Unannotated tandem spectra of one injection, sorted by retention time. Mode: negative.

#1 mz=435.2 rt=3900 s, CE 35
| 217.1 | 11 |
| 233.1 | 9 |
| 285.1 | 11 |
| 339.4 | 14 |
| 343.6 | 7 |
| 353.2 | 7 |
| 371.3 | 15 |
| 373.3 | 12 |
| 379.4 | 15 |
| 388.1 | 8 |
| 389.2 | 100 |
| 396.0 | 21 |
| 399.2 | 34 |
| 400.3 | 39 |
| 417.0 | 44 |
| 417.8 | 28 |
| 429.4 | 14 |
| 435.0 | 22 |

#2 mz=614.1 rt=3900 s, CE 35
| 423.9 | 20 |
| 432.7 | 15 |
| 465.9 | 9 |
| 475.1 | 40 |
| 496.5 | 17 |
| 513.4 | 32 |
| 519.3 | 98 |
| 529.7 | 11 |
| 534.5 | 31 |
| 541.0 | 24 |
| 557.1 | 14 |
| 568.8 | 8 |
| 572.3 | 8 |
| 575.8 | 8 |
| 577.4 | 21 |
| 578.3 | 100 |
| 589.5 | 14 |
| 595.8 | 58 |

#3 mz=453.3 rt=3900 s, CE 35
| 201.0 | 3 |
| 255.3 | 1 |
| 311.5 | 1 |
| 327.2 | 3 |
| 358.5 | 4 |
| 359.1 | 1 |
| 367.2 | 2 |
| 384.9 | 2 |
| 398.1 | 3 |
| 407.3 | 100 |
| 409.0 | 10 |
| 416.4 | 2 |
| 419.1 | 3 |
| 431.6 | 2 |
| 435.0 | 6 |
| 435.9 | 3 |
| 439.2 | 3 |
| 452.9 | 2 |

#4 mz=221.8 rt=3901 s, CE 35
| 165.9 | 1 |
| 177.0 | 2 |
| 177.8 | 13 |
| 183.8 | 2 |
| 193.8 | 3 |
| 203.8 | 100 |
| 205.1 | 19 |
| 206.0 | 2 |
| 221.8 | 7 |

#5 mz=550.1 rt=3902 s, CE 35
| 202.0 | 20 |
| 219.8 | 92 |
| 454.2 | 100 |
| 460.1 | 2 |
| 462.0 | 7 |
| 490.8 | 3 |
| 503.8 | 8 |
| 505.1 | 8 |
| 507.0 | 3 |
| 512.0 | 10 |
| 514.0 | 45 |
| 526.5 | 3 |
| 528.3 | 3 |
| 532.0 | 8 |
| 532.9 | 6 |
| 535.3 | 2 |
| 542.1 | 5 |
| 543.8 | 4 |

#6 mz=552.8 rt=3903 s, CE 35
| 201.9 | 2 |
| 203.9 | 14 |
| 219.8 | 5 |
| 221.8 | 45 |
| 374.1 | 3 |
| 425.3 | 3 |
| 456.3 | 100 |
| 457.3 | 21 |
| 472.2 | 2 |
| 506.5 | 5 |
| 507.3 | 7 |
| 508.1 | 3 |
| 514.2 | 13 |
| 515.8 | 10 |
| 516.5 | 5 |
| 533.2 | 9 |
| 534.3 | 7 |
| 536.0 | 5 |

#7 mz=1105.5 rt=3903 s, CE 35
| 773.8 | 25 |
| 893.9 | 8 |
| 978.2 | 100 |
| 993.9 | 11 |
| 1019.9 | 25 |
| 1085.7 | 17 |

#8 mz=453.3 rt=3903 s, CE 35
| 172.9 | 2 |
| 201.0 | 8 |
| 215.8 | 2 |
| 329.4 | 3 |
| 359.4 | 2 |
| 363.1 | 6 |
| 388.1 | 5 |
| 393.1 | 4 |
| 394.2 | 2 |
| 407.3 | 100 |
| 408.1 | 4 |
| 409.0 | 7 |
| 410.1 | 4 |
| 415.4 | 4 |
| 417.3 | 3 |
| 418.3 | 2 |
| 435.4 | 10 |
| 453.2 | 2 |

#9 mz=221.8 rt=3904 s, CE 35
| 80.8 | 2 |
| 150.1 | 5 |
| 159.8 | 2 |
| 161.1 | 2 |
| 165.1 | 3 |
| 178.2 | 4 |
| 185.8 | 1 |
| 192.8 | 2 |
| 194.1 | 4 |
| 203.8 | 100 |
| 205.1 | 8 |
| 222.1 | 9 |

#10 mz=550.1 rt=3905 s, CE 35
| 201.8 | 11 |
| 219.8 | 54 |
| 280.3 | 2 |
| 382.5 | 2 |
| 392.0 | 4 |
| 454.2 | 100 |
| 461.7 | 1 |
| 482.3 | 3 |
| 492.2 | 1 |
| 495.2 | 3 |
| 503.9 | 2 |
| 504.6 | 2 |
| 512.4 | 3 |
| 514.2 | 24 |
| 532.4 | 11 |
| 533.0 | 2 |
| 535.0 | 2 |
| 541.0 | 6 |

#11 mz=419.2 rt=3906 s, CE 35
| 271.0 | 6 |
| 290.2 | 3 |
| 304.9 | 2 |
| 337.2 | 3 |
| 341.3 | 4 |
| 355.3 | 45 |
| 373.2 | 100 |
| 373.9 | 2 |
| 375.7 | 2 |
| 383.3 | 7 |
| 384.2 | 9 |
| 389.2 | 2 |
| 391.5 | 2 |
| 392.1 | 2 |
| 393.8 | 2 |
| 401.0 | 22 |
| 403.2 | 4 |
| 410.4 | 5 |

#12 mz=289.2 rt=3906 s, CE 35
| 244.9 | 1 |
| 271.2 | 100 |
| 273.3 | 3 |

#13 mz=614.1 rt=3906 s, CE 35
| 315.9 | 27 |
| 370.4 | 20 |
| 391.1 | 25 |
| 405.3 | 31 |
| 409.3 | 19 |
| 424.2 | 21 |
| 458.5 | 36 |
| 516.5 | 23 |
| 517.4 | 18 |
| 526.0 | 55 |
| 535.9 | 80 |
| 542.1 | 17 |
| 567.4 | 19 |
| 576.5 | 19 |
| 578.2 | 92 |
| 579.3 | 16 |
| 594.8 | 50 |
| 596.0 | 100 |

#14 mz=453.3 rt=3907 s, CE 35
| 200.9 | 9 |
| 222.1 | 2 |
| 347.3 | 3 |
| 358.5 | 2 |
| 379.6 | 2 |
| 381.4 | 1 |
| 383.0 | 2 |
| 385.1 | 2 |
| 407.3 | 100 |
| 409.4 | 4 |
| 410.3 | 3 |
| 415.2 | 4 |
| 417.4 | 8 |
| 424.4 | 3 |
| 433.4 | 2 |
| 435.1 | 10 |
| 436.4 | 3 |
| 453.1 | 2 |

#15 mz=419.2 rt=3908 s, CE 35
| 261.0 | 3 |
| 311.4 | 2 |
| 322.8 | 3 |
| 329.1 | 2 |
| 335.3 | 4 |
| 337.1 | 11 |
| 339.3 | 3 |
| 355.2 | 54 |
| 373.1 | 100 |
| 373.8 | 2 |
| 375.0 | 7 |
| 375.9 | 2 |
| 383.2 | 7 |
| 384.3 | 7 |
| 399.6 | 3 |
| 401.1 | 25 |
| 402.1 | 9 |
| 411.3 | 6 |

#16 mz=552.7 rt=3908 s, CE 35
| 168.8 | 4 |
| 203.8 | 7 |
| 220.0 | 9 |
| 221.7 | 47 |
| 454.1 | 11 |
| 456.4 | 100 |
| 457.3 | 16 |
| 460.4 | 4 |
| 492.3 | 5 |
| 506.4 | 8 |
| 507.5 | 8 |
| 508.5 | 4 |
| 514.2 | 21 |
| 516.1 | 33 |
| 516.7 | 6 |
| 529.2 | 14 |
| 534.1 | 6 |
| 535.0 | 9 |

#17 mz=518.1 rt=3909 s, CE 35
| 279.2 | 2 |
| 326.9 | 3 |
| 404.2 | 2 |
| 417.9 | 3 |
| 428.2 | 4 |
| 444.1 | 3 |
| 446.2 | 12 |
| 455.1 | 14 |
| 471.5 | 3 |
| 472.6 | 11 |
| 477.1 | 2 |
| 478.3 | 2 |
| 480.0 | 3 |
| 482.2 | 100 |
| 485.0 | 3 |
| 489.4 | 1 |
| 498.2 | 2 |
| 500.1 | 4 |

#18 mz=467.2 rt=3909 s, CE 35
| 193.1 | 13 |
| 299.5 | 13 |
| 305.2 | 12 |
| 335.0 | 30 |
| 353.4 | 14 |
| 363.4 | 12 |
| 371.1 | 38 |
| 383.1 | 37 |
| 403.4 | 21 |
| 404.3 | 22 |
| 420.0 | 16 |
| 420.7 | 62 |
| 423.5 | 31 |
| 431.3 | 23 |
| 432.2 | 27 |
| 448.8 | 60 |
| 449.7 | 100 |
| 450.6 | 55 |

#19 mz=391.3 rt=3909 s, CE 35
| 213.4 | 3 |
| 221.4 | 4 |
| 309.1 | 3 |
| 323.0 | 7 |
| 327.4 | 19 |
| 337.6 | 5 |
| 345.2 | 100 |
| 347.0 | 4 |
| 348.0 | 4 |
| 351.4 | 4 |
| 355.2 | 9 |
| 356.0 | 4 |
| 360.0 | 4 |
| 363.5 | 5 |
| 364.3 | 4 |
| 372.1 | 4 |
| 373.3 | 36 |
| 382.0 | 6 |

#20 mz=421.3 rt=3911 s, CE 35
| 143.8 | 3 |
| 186.0 | 4 |
| 253.3 | 7 |
| 261.0 | 8 |
| 281.4 | 8 |
| 307.2 | 4 |
| 325.4 | 46 |
| 339.5 | 10 |
| 341.4 | 10 |
| 357.4 | 90 |
| 360.4 | 9 |
| 367.4 | 13 |
| 375.2 | 100 |
| 377.2 | 7 |
| 384.0 | 3 |
| 385.2 | 28 |
| 386.3 | 12 |
| 403.6 | 27 |

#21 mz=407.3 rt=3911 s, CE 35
| 215.1 | 1 |
| 259.3 | 1 |
| 278.2 | 2 |
| 293.0 | 12 |
| 293.8 | 5 |
| 310.9 | 100 |
| 312.0 | 16 |
| 322.2 | 2 |
| 329.4 | 5 |
| 343.4 | 28 |
| 349.8 | 2 |
| 361.3 | 44 |
| 363.4 | 5 |
| 370.2 | 3 |
| 371.5 | 5 |
| 372.4 | 2 |
| 389.3 | 71 |
| 390.3 | 5 |

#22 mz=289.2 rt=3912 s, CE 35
| 175.0 | 2 |
| 209.4 | 1 |
| 271.3 | 100 |
| 273.1 | 2 |

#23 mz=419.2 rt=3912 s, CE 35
| 215.5 | 3 |
| 283.9 | 4 |
| 289.7 | 6 |
| 297.3 | 8 |
| 337.0 | 10 |
| 346.2 | 4 |
| 351.4 | 5 |
| 355.2 | 79 |
| 373.1 | 100 |
| 374.9 | 10 |
| 382.9 | 4 |
| 384.3 | 8 |
| 391.0 | 4 |
| 401.3 | 15 |
| 402.1 | 3 |
| 403.1 | 3 |
| 404.1 | 3 |
| 411.4 | 3 |

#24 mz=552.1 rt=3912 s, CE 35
| 203.9 | 6 |
| 219.9 | 7 |
| 221.0 | 8 |
| 221.9 | 59 |
| 260.2 | 4 |
| 364.8 | 7 |
| 429.1 | 6 |
| 444.1 | 4 |
| 456.3 | 100 |
| 472.2 | 8 |
| 476.2 | 8 |
| 484.4 | 8 |
| 489.4 | 4 |
| 506.4 | 10 |
| 509.0 | 5 |
| 514.4 | 21 |
| 515.6 | 9 |
| 516.3 | 17 |

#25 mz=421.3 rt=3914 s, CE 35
| 209.1 | 8 |
| 245.4 | 6 |
| 257.2 | 5 |
| 274.1 | 5 |
| 285.3 | 7 |
| 325.6 | 25 |
| 337.1 | 4 |
| 339.3 | 32 |
| 341.3 | 25 |
| 353.6 | 4 |
| 357.3 | 100 |
| 374.8 | 35 |
| 375.4 | 86 |
| 377.0 | 5 |
| 385.1 | 5 |
| 386.1 | 31 |
| 393.9 | 5 |
| 403.2 | 42 |

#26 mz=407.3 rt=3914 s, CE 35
| 241.3 | 2 |
| 266.9 | 3 |
| 274.9 | 6 |
| 293.1 | 9 |
| 311.0 | 100 |
| 312.0 | 12 |
| 319.1 | 2 |
| 323.1 | 3 |
| 325.4 | 2 |
| 329.3 | 8 |
| 343.3 | 38 |
| 361.2 | 54 |
| 369.2 | 2 |
| 371.3 | 3 |
| 372.1 | 8 |
| 378.8 | 3 |
| 389.2 | 92 |
| 390.0 | 2 |

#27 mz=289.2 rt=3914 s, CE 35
| 174.9 | 1 |
| 245.0 | 1 |
| 271.2 | 100 |
| 273.1 | 3 |

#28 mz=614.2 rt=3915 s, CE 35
| 244.0 | 19 |
| 377.3 | 20 |
| 397.6 | 57 |
| 466.3 | 84 |
| 524.5 | 18 |
| 541.0 | 48 |
| 542.5 | 68 |
| 543.4 | 27 |
| 554.6 | 19 |
| 559.9 | 23 |
| 567.9 | 100 |
| 568.9 | 27 |
| 578.5 | 27 |
| 586.1 | 37 |
| 590.4 | 67 |
| 596.3 | 100 |
| 608.5 | 44 |
| 614.5 | 20 |

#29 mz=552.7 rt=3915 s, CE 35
| 203.8 | 10 |
| 219.8 | 14 |
| 221.8 | 88 |
| 222.9 | 18 |
| 456.3 | 100 |
| 457.4 | 12 |
| 462.7 | 6 |
| 472.1 | 4 |
| 480.4 | 4 |
| 486.0 | 4 |
| 490.4 | 6 |
| 506.3 | 12 |
| 508.4 | 6 |
| 514.1 | 28 |
| 515.6 | 14 |
| 516.4 | 25 |
| 525.7 | 6 |
| 535.2 | 7 |

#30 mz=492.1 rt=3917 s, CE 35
| 325.4 | 1 |
| 384.4 | 1 |
| 406.1 | 1 |
| 406.9 | 2 |
| 430.3 | 2 |
| 445.3 | 12 |
| 446.4 | 4 |
| 454.2 | 52 |
| 455.3 | 19 |
| 456.3 | 100 |
| 457.1 | 1 |
| 459.3 | 1 |
| 474.1 | 8 |
| 483.0 | 1 |

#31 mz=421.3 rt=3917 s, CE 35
| 170.7 | 8 |
| 205.1 | 7 |
| 241.4 | 5 |
| 261.4 | 7 |
| 269.1 | 6 |
| 321.4 | 12 |
| 325.4 | 68 |
| 339.4 | 23 |
| 357.4 | 76 |
| 363.2 | 8 |
| 375.2 | 100 |
| 377.2 | 21 |
| 384.2 | 11 |
| 385.5 | 7 |
| 386.1 | 27 |
| 402.9 | 21 |
| 403.6 | 8 |
| 414.3 | 6 |

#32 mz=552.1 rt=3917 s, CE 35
| 203.8 | 10 |
| 219.8 | 6 |
| 221.9 | 58 |
| 286.2 | 3 |
| 295.8 | 3 |
| 309.6 | 2 |
| 422.1 | 4 |
| 444.2 | 3 |
| 454.2 | 6 |
| 456.3 | 100 |
| 478.9 | 8 |
| 480.3 | 2 |
| 506.0 | 17 |
| 507.8 | 8 |
| 514.3 | 9 |
| 516.3 | 36 |
| 520.6 | 2 |
| 533.9 | 12 |

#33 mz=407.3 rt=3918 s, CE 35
| 293.0 | 7 |
| 311.0 | 100 |
| 311.9 | 14 |
| 329.4 | 4 |
| 343.4 | 27 |
| 345.3 | 3 |
| 346.4 | 3 |
| 350.5 | 2 |
| 361.2 | 72 |
| 362.2 | 3 |
| 363.2 | 13 |
| 369.9 | 4 |
| 371.1 | 9 |
| 389.1 | 70 |
| 390.2 | 7 |
| 391.4 | 4 |
| 392.5 | 2 |
| 398.0 | 4 |

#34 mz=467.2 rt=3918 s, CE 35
| 241.1 | 6 |
| 242.9 | 7 |
| 255.5 | 6 |
| 337.2 | 21 |
| 353.2 | 16 |
| 383.1 | 13 |
| 389.3 | 7 |
| 399.1 | 28 |
| 406.8 | 9 |
| 413.2 | 12 |
| 421.1 | 100 |
| 421.8 | 7 |
| 423.0 | 50 |
| 426.6 | 22 |
| 431.2 | 64 |
| 432.0 | 22 |
| 449.3 | 41 |
| 450.2 | 6 |

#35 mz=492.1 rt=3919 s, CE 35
| 298.0 | 1 |
| 407.0 | 2 |
| 445.4 | 19 |
| 446.4 | 3 |
| 448.7 | 1 |
| 454.2 | 45 |
| 455.3 | 22 |
| 456.3 | 100 |
| 457.2 | 3 |
| 474.0 | 2 |

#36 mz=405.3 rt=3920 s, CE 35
| 233.1 | 2 |
| 277.2 | 1 |
| 303.5 | 2 |
| 311.8 | 1 |
| 319.4 | 2 |
| 321.2 | 2 |
| 341.4 | 21 |
| 359.2 | 100 |
| 360.0 | 1 |
| 361.1 | 1 |
| 369.4 | 4 |
| 385.3 | 3 |
| 387.3 | 7 |

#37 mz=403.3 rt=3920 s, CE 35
| 219.0 | 6 |
| 257.3 | 6 |
| 275.0 | 11 |
| 289.1 | 10 |
| 303.3 | 10 |
| 307.1 | 12 |
| 308.4 | 6 |
| 310.9 | 6 |
| 317.2 | 5 |
| 321.2 | 5 |
| 339.4 | 66 |
| 341.3 | 6 |
| 343.2 | 14 |
| 357.2 | 100 |
| 359.3 | 5 |
| 366.2 | 6 |
| 367.2 | 12 |
| 385.2 | 35 |

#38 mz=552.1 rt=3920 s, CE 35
| 203.1 | 3 |
| 203.8 | 7 |
| 219.8 | 7 |
| 221.9 | 69 |
| 410.1 | 5 |
| 437.6 | 3 |
| 454.3 | 6 |
| 455.7 | 10 |
| 456.3 | 100 |
| 484.0 | 4 |
| 489.2 | 7 |
| 494.1 | 5 |
| 506.2 | 11 |
| 508.0 | 5 |
| 514.2 | 14 |
| 516.4 | 12 |
| 533.6 | 17 |
| 534.4 | 7 |

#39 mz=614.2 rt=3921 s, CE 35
| 263.2 | 9 |
| 284.1 | 17 |
| 445.7 | 23 |
| 494.4 | 13 |
| 523.9 | 6 |
| 533.3 | 5 |
| 552.9 | 8 |
| 567.9 | 45 |
| 569.6 | 3 |
| 576.5 | 11 |
| 577.6 | 7 |
| 586.0 | 17 |
| 586.7 | 21 |
| 591.7 | 17 |
| 596.3 | 100 |

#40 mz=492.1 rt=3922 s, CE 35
| 301.5 | 1 |
| 311.1 | 2 |
| 407.0 | 3 |
| 445.4 | 21 |
| 446.5 | 4 |
| 453.2 | 3 |
| 454.2 | 50 |
| 455.3 | 36 |
| 456.3 | 100 |
| 473.3 | 3 |
| 474.0 | 3 |
| 475.1 | 2 |

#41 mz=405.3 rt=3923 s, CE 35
| 187.6 | 1 |
| 200.1 | 1 |
| 325.4 | 1 |
| 341.4 | 25 |
| 359.2 | 100 |
| 360.0 | 1 |
| 360.9 | 3 |
| 366.0 | 1 |
| 370.1 | 3 |
| 373.4 | 2 |
| 387.2 | 12 |

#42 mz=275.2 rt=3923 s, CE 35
| 257.2 | 100 |
| 259.3 | 1 |

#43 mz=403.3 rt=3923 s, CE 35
| 171.1 | 4 |
| 219.1 | 7 |
| 275.3 | 5 |
| 287.0 | 8 |
| 289.0 | 5 |
| 303.3 | 4 |
| 307.0 | 9 |
| 308.2 | 6 |
| 309.3 | 5 |
| 321.5 | 4 |
| 339.3 | 82 |
| 344.0 | 5 |
| 357.1 | 100 |
| 364.9 | 5 |
| 367.2 | 6 |
| 373.4 | 7 |
| 385.3 | 35 |
| 397.1 | 6 |

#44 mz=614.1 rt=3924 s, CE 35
| 242.9 | 5 |
| 311.9 | 26 |
| 407.3 | 6 |
| 409.5 | 5 |
| 499.7 | 31 |
| 515.9 | 58 |
| 525.8 | 22 |
| 550.3 | 90 |
| 556.8 | 9 |
| 567.9 | 24 |
| 572.9 | 46 |
| 578.3 | 100 |
| 595.4 | 72 |
| 596.0 | 30 |
| 597.0 | 5 |

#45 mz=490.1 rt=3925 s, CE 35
| 443.4 | 5 |
| 444.3 | 3 |
| 446.3 | 1 |
| 452.2 | 2 |
| 453.1 | 2 |
| 454.3 | 100 |
| 455.2 | 1 |
| 472.1 | 1 |

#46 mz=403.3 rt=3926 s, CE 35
| 144.7 | 3 |
| 205.1 | 3 |
| 257.2 | 7 |
| 261.4 | 5 |
| 289.2 | 3 |
| 297.3 | 7 |
| 317.5 | 3 |
| 325.3 | 3 |
| 339.3 | 80 |
| 353.4 | 4 |
| 357.1 | 100 |
| 357.8 | 6 |
| 358.9 | 8 |
| 365.4 | 4 |
| 366.4 | 10 |
| 367.1 | 9 |
| 385.2 | 25 |
| 387.7 | 5 |

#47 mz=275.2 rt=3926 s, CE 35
| 257.2 | 100 |
| 259.2 | 3 |

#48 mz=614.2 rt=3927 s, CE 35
| 422.0 | 21 |
| 455.1 | 17 |
| 459.9 | 84 |
| 500.0 | 12 |
| 501.0 | 29 |
| 517.7 | 12 |
| 522.1 | 27 |
| 531.0 | 16 |
| 544.7 | 34 |
| 545.8 | 18 |
| 559.2 | 67 |
| 568.0 | 100 |
| 577.9 | 14 |
| 585.0 | 14 |
| 591.8 | 48 |
| 593.6 | 22 |
| 595.1 | 22 |
| 596.4 | 23 |

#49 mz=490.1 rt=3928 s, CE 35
| 444.8 | 1 |
| 445.5 | 1 |
| 452.3 | 3 |
| 454.2 | 100 |
| 472.1 | 2 |
| 472.9 | 1 |

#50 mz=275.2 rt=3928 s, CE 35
| 257.3 | 100 |
| 259.1 | 3 |

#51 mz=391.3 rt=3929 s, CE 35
| 261.2 | 2 |
| 263.2 | 2 |
| 327.4 | 23 |
| 329.4 | 2 |
| 330.2 | 2 |
| 331.3 | 4 |
| 333.1 | 6 |
| 333.8 | 2 |
| 345.1 | 100 |
| 345.8 | 2 |
| 347.3 | 3 |
| 348.1 | 2 |
| 350.3 | 2 |
| 353.1 | 5 |
| 355.2 | 8 |
| 361.3 | 2 |
| 373.1 | 22 |
| 373.9 | 3 |

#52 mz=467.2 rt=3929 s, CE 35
| 242.9 | 4 |
| 321.0 | 9 |
| 331.1 | 10 |
| 339.3 | 13 |
| 344.7 | 11 |
| 353.0 | 8 |
| 369.1 | 13 |
| 370.9 | 8 |
| 377.2 | 18 |
| 378.3 | 8 |
| 393.1 | 10 |
| 420.1 | 12 |
| 421.3 | 63 |
| 423.0 | 7 |
| 429.1 | 4 |
| 431.4 | 7 |
| 449.2 | 100 |
| 449.8 | 11 |

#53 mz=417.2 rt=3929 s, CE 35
| 273.1 | 7 |
| 288.9 | 5 |
| 317.4 | 5 |
| 332.1 | 6 |
| 335.3 | 17 |
| 339.3 | 6 |
| 353.3 | 100 |
| 355.4 | 10 |
| 371.2 | 98 |
| 373.2 | 24 |
| 379.2 | 7 |
| 380.4 | 10 |
| 381.1 | 17 |
| 386.8 | 21 |
| 391.2 | 16 |
| 394.6 | 24 |
| 399.3 | 70 |
| 400.5 | 8 |

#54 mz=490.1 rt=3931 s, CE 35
| 443.5 | 2 |
| 444.2 | 5 |
| 446.0 | 1 |
| 452.2 | 4 |
| 454.2 | 100 |
| 471.5 | 2 |

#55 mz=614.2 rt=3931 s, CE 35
| 239.9 | 8 |
| 311.9 | 11 |
| 370.8 | 12 |
| 495.8 | 21 |
| 521.5 | 14 |
| 526.6 | 10 |
| 542.2 | 15 |
| 543.1 | 9 |
| 544.1 | 30 |
| 568.2 | 59 |
| 568.9 | 33 |
| 570.3 | 16 |
| 571.3 | 20 |
| 577.5 | 16 |
| 586.4 | 21 |
| 593.5 | 26 |
| 596.0 | 100 |
| 605.5 | 11 |

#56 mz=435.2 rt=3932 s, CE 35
| 245.2 | 15 |
| 283.3 | 22 |
| 287.2 | 22 |
| 309.2 | 20 |
| 335.5 | 57 |
| 337.3 | 20 |
| 351.3 | 18 |
| 353.3 | 24 |
| 359.6 | 18 |
| 371.3 | 18 |
| 389.2 | 76 |
| 390.3 | 43 |
| 393.1 | 19 |
| 398.0 | 18 |
| 399.1 | 47 |
| 400.2 | 84 |
| 416.9 | 100 |
| 417.8 | 53 |

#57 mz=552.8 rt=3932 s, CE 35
| 203.9 | 12 |
| 219.9 | 5 |
| 221.9 | 45 |
| 230.9 | 3 |
| 271.0 | 5 |
| 454.3 | 4 |
| 456.2 | 100 |
| 457.2 | 11 |
| 463.2 | 5 |
| 506.3 | 8 |
| 507.2 | 6 |
| 509.2 | 8 |
| 514.3 | 11 |
| 516.2 | 9 |
| 517.1 | 3 |
| 535.4 | 8 |
| 543.2 | 3 |
| 543.9 | 4 |

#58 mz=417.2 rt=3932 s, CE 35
| 242.7 | 3 |
| 264.0 | 7 |
| 282.2 | 9 |
| 316.0 | 15 |
| 321.1 | 3 |
| 335.5 | 10 |
| 353.3 | 100 |
| 357.3 | 5 |
| 371.1 | 83 |
| 372.8 | 9 |
| 374.0 | 6 |
| 379.1 | 4 |
| 380.4 | 4 |
| 381.1 | 5 |
| 382.0 | 7 |
| 394.9 | 9 |
| 399.2 | 30 |
| 401.1 | 4 |

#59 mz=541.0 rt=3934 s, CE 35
| 221.8 | 4 |
| 224.8 | 4 |
| 359.6 | 4 |
| 371.2 | 3 |
| 400.2 | 4 |
| 416.6 | 4 |
| 431.1 | 100 |
| 437.2 | 10 |
| 456.8 | 4 |
| 459.1 | 7 |
| 468.6 | 3 |
| 479.1 | 30 |
| 482.3 | 3 |
| 494.7 | 14 |
| 495.5 | 23 |
| 496.8 | 6 |
| 505.4 | 7 |
| 522.8 | 23 |

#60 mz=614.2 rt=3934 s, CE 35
| 191.3 | 18 |
| 199.1 | 34 |
| 242.9 | 25 |
| 379.5 | 22 |
| 460.2 | 16 |
| 471.6 | 60 |
| 529.2 | 28 |
| 546.8 | 17 |
| 568.0 | 72 |
| 568.7 | 16 |
| 569.5 | 50 |
| 571.2 | 20 |
| 576.6 | 33 |
| 594.0 | 66 |
| 595.4 | 60 |
| 596.2 | 32 |
| 611.4 | 16 |
| 614.1 | 100 |

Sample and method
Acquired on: LTQ-FT (Thermo Fisher Scientific)
Run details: a blank or control run
Project: LC-MS analysis of parsley
